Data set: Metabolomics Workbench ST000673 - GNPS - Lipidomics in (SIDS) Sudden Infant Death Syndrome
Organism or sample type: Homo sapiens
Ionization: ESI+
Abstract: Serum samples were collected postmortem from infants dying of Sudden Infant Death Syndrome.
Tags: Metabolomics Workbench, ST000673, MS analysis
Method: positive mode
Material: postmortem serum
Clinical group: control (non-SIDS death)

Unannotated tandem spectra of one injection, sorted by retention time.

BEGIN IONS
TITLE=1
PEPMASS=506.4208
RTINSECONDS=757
116.144 100
506.419 33
88.113 16
END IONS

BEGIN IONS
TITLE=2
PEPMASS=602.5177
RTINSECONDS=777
88.113 100
417.253 13
416.260 10
585.438 6
585.312 4
525.209 4
585.532 3
537.247 3
89.059 2
415.241 2
135.088 2
END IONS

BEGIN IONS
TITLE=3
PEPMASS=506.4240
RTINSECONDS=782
116.144 100
506.421 33
88.114 17
74.099 2
END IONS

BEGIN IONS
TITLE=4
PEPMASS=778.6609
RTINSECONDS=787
743.618 100
778.654 85
473.328 26
221.047 18
761.629 12
116.144 11
725.609 10
461.291 7
491.338 5
237.040 4
713.575 3
489.325 3
731.580 3
193.017 2
617.172 2
209.010 2
END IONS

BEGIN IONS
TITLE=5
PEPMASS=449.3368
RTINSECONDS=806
449.338 100
59.064 40
88.113 2
432.317 2
END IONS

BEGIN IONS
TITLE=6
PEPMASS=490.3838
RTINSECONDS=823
490.388 100
100.113 50
88.113 10
391.285 3
83.088 3
455.335 3
473.329 3
149.021 2
473.255 1
473.280 1
395.220 1
407.229 1
END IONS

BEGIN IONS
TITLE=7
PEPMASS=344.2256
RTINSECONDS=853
327.077 100
327.007 30
98.985 13
327.200 13
344.227 12
174.991 11
251.000 10
215.025 5
88.113 5
251.046 3
233.036 3
152.062 3
133.086 2
153.071 2
END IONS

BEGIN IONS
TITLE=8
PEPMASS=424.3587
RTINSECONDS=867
424.361 100
239.148 95
407.335 35
133.086 18
89.061 11
177.111 5
88.113 5
195.122 3
151.096 2
337.223 2
END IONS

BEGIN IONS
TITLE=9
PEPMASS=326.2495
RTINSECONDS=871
88.113 100
326.246 99
309.229 39
265.985 11
309.195 8
239.146 8
181.015 7
223.972 7
291.157 6
309.156 6
59.052 5
291.192 5
309.273 5
266.982 4
89.116 4
273.181 3
117.089 3
291.233 3
116.143 2
180.976 2
224.982 2
102.128 2
END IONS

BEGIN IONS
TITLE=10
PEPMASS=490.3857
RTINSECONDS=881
490.387 100
100.113 57
88.113 9
455.341 6
83.086 4
391.285 3
102.129 2
473.301 2
473.375 2
55.058 2
407.207 1
149.022 1
313.280 1
473.324 1
473.347 1
472.285 1
END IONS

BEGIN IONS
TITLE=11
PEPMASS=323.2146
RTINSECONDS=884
262.981 100
240.161 21
104.993 20
159.032 15
98.976 14
236.141 13
88.113 12
281.201 9
281.163 8
222.124 8
197.130 8
158.996 7
263.987 6
219.091 6
198.089 5
305.244 5
84.082 5
239.150 5
220.970 5
202.965 5
159.067 5
222.089 4
END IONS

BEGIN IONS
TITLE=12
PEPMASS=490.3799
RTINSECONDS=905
490.386 100
100.113 44
88.113 9
83.087 3
473.286 2
102.129 2
391.284 1
149.022 1
55.055 1
389.223 1
473.318 1
455.321 1
455.336 1
END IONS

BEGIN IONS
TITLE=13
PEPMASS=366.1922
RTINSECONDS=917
279.093 100
88.113 55
366.198 30
201.045 10
223.108 5
324.191 3
331.248 3
282.182 2
349.245 2
END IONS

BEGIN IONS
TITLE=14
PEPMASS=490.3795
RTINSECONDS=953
490.387 100
100.113 50
88.114 8
455.332 5
83.088 4
473.339 3
102.128 2
149.021 2
473.292 1
55.057 1
END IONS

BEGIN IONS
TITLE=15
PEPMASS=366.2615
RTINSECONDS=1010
279.093 100
88.113 77
366.261 24
201.046 11
331.254 4
324.195 4
223.108 3
181.061 2
END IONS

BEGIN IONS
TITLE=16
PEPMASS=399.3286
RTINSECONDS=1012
399.324 100
381.314 28
338.967 11
299.162 10
88.113 9
173.096 6
382.365 6
199.073 5
312.185 4
102.127 3
363.299 3
256.964 3
382.204 2
339.154 2
175.112 2
57.074 1
59.063 1
116.146 1
101.097 1
89.117 1
295.052 1
102.092 1
END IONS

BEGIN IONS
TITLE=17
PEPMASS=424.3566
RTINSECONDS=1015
424.362 100
239.148 88
407.336 35
133.086 16
89.060 10
88.113 5
177.111 5
151.096 2
195.121 2
337.223 2
END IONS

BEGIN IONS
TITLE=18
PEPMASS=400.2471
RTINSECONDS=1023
88.113 100
400.248 52
383.277 7
271.156 5
74.098 3
382.318 3
383.226 2
END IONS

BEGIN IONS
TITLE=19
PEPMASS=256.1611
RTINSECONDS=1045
239.142 100
163.075 62
154.977 29
105.034 24
127.087 18
113.951 15
214.153 14
133.085 7
89.060 6
59.052 6
84.082 6
195.953 6
85.041 6
215.034 5
196.003 4
197.091 4
197.132 4
88.114 4
155.082 3
155.046 3
102.092 3
169.098 2
END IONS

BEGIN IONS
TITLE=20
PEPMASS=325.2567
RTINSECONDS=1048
88.113 100
264.988 23
238.157 19
208.169 16
223.107 15
242.186 14
308.259 13
180.177 8
196.145 8
266.189 7
84.083 7
181.059 6
224.097 6
222.977 6
224.176 5
283.168 4
139.014 4
265.029 4
220.970 4
102.129 4
127.089 3
210.161 3
END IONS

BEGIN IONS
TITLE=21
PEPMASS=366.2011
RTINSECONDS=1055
279.093 100
88.114 58
366.199 31
201.045 10
223.106 4
331.249 3
349.260 3
282.181 2
END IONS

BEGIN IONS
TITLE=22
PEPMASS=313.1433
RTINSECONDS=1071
149.024 100
91.056 69
313.144 57
205.087 27
239.074 5
212.130 4
295.243 4
164.922 4
295.194 3
170.117 3
296.191 2
65.043 2
88.113 2
121.029 2
END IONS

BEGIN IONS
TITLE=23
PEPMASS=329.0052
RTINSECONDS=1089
98.985 100
329.005 79
252.996 53
174.993 46
176.987 26
255.113 20
250.999 16
80.976 12
197.079 7
128.947 6
88.113 6
243.883 6
312.180 5
312.325 5
162.927 5
59.060 5
312.157 3
157.093 3
268.900 3
250.990 3
88.122 3
101.117 3
END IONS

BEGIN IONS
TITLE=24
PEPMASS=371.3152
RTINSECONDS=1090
59.062 100
88.113 33
129.056 33
354.360 29
259.190 25
111.046 21
84.079 19
243.210 11
241.172 11
313.247 8
101.112 7
138.070 5
57.073 5
101.059 5
355.064 4
353.231 4
326.294 4
288.150 4
117.067 2
102.097 2
END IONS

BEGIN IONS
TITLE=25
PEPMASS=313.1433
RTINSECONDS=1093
149.023 100
91.055 74
313.144 57
205.085 36
65.040 5
271.128 4
239.077 4
102.091 3
253.212 3
212.088 3
229.156 2
121.026 2
END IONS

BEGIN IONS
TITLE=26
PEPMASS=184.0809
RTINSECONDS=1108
82.999 100
124.025 63
101.009 51
184.078 40
143.055 39
101.109 23
84.083 16
143.017 14
142.094 8
101.952 7
59.064 6
125.000 5
142.038 4
125.024 4
142.058 4
127.084 4
111.005 4
98.987 4
125.107 3
84.001 3
142.938 3
124.112 2
END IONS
